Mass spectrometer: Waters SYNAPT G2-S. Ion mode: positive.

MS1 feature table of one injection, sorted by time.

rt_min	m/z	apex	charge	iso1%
12.04	425.378	6.6e2	-	-
12.04	400.262	8.4e2	-	-
12.04	768.146	6.5e2	-	-
12.05	335.132	2.1e3	-	-
12.07	621.346	1.5e3	-	-
12.07	583.338	7.7e2	-	-
12.08	421.235	9.7e2	-	-
12.08	1036.410	7.0e2	-	-
12.08	511.203	6.3e2	-	-
12.10	643.331	7.0e2	-	-
12.10	304.305	6.4e2	-	-
12.11	163.079	6.6e2	-	-
12.11	365.146	5.7e2	-	-
12.11	517.706	3.6e3	1	19
12.11	837.555	8.1e2	-	-
12.11	893.565	5.9e2	1	48
12.11	399.369	5.8e2	-	-
12.12	888.595	7.1e2	-	-
12.16	1034.403	4.3e3	1	45
12.16	889.582	8.9e2	-	-
12.16	606.560	5.8e2	-	-
12.21	931.552	1.4e3	1	45
12.22	518.207	1.8e3	-	-
12.22	565.322	6.0e2	-	-
12.24	296.301	1.1e3	1	34
12.24	625.313	6.4e2	-	-
12.25	814.580	9.4e2	-	-
12.25	926.545	2.2e3	1	38
12.25	889.581	6.5e2	-	-
12.26	417.345	6.5e2	-	-
12.27	453.291	7.2e2	-	-
12.28	603.335	1.5e3	1	43
12.28	766.671	1.0e3	-	-
12.28	912.590	8.0e2	-	-
12.28	859.542	6.9e2	-	-
12.28	625.317	9.3e2	1	37
12.28	399.366	8.2e2	1	34
12.28	473.354	7.8e2	-	-
12.28	333.342	6.1e2	-	-
12.28	888.584	1.8e3	-	-
12.28	933.560	5.9e2	-	-
12.31	848.538	9.9e2	1	67
12.31	787.512	6.0e2	-	-
12.31	804.509	8.2e2	-	-
12.31	835.554	6.2e2	-	-
12.31	299.168	6.0e2	-	-
12.35	926.546	2.4e3	-	-
12.35	859.538	8.3e2	-	-
12.35	641.561	6.9e2	-	-
12.36	839.577	6.8e2	-	-
12.37	766.672	1.1e3	-	-
12.42	1020.392	7.7e2	-	-
12.42	646.556	6.3e2	-	-
12.43	296.303	8.2e2	-	-
12.43	384.575	6.4e2	-	-
12.44	603.340	6.9e2	-	-
12.45	149.027	1.7e3	1	14
12.45	601.531	9.9e2	-	-
12.45	621.346	1.5e3	1	37
12.45	931.547	1.4e3	-	-
12.45	860.555	6.4e2	1	46
12.45	646.562	6.0e2	-	-
12.45	655.574	6.6e2	-	-
12.48	643.330	8.1e2	1	39
12.49	850.573	6.2e2	-	-
12.51	332.338	5.4e3	-	-
12.52	413.298	7.6e2	-	-
12.53	889.587	1.0e3	-	-
12.54	603.337	6.6e2	-	-
12.54	947.518	5.7e2	-	-
12.55	329.257	9.9e2	-	-
12.56	333.342	1.7e3	-	-
12.56	932.652	6.3e2	-	-
12.57	739.541	6.3e2	-	-
12.57	241.241	5.9e2	-	-
12.58	499.365	6.5e2	-	-
12.59	766.669	1.8e3	-	-
12.59	625.318	1.0e3	-	-
12.59	634.464	7.0e2	-	-
12.59	590.440	6.3e2	-	-
12.59	834.542	2.9e3	-	-
12.59	597.345	2.3e3	1	33
12.59	912.579	1.8e3	-	-
12.59	619.328	1.2e3	1	26
12.59	402.365	1.0e3	-	-
12.59	928.556	6.5e2	-	-
12.59	766.551	5.9e2	-	-
12.63	885.568	1.4e3	-	-
12.63	628.588	6.4e2	-	-
12.65	427.314	8.2e2	-	-
12.65	546.413	6.7e2	-	-
12.68	565.325	1.1e3	-	-
12.69	507.317	7.1e2	1	51
12.69	343.320	6.3e2	-	-
12.69	347.324	5.9e2	-	-
12.71	599.515	6.8e2	-	-
12.71	369.306	6.4e2	-	-
12.71	543.388	6.0e2	-	-
12.73	628.508	6.7e2	-	-
12.74	859.547	1.1e3	-	-
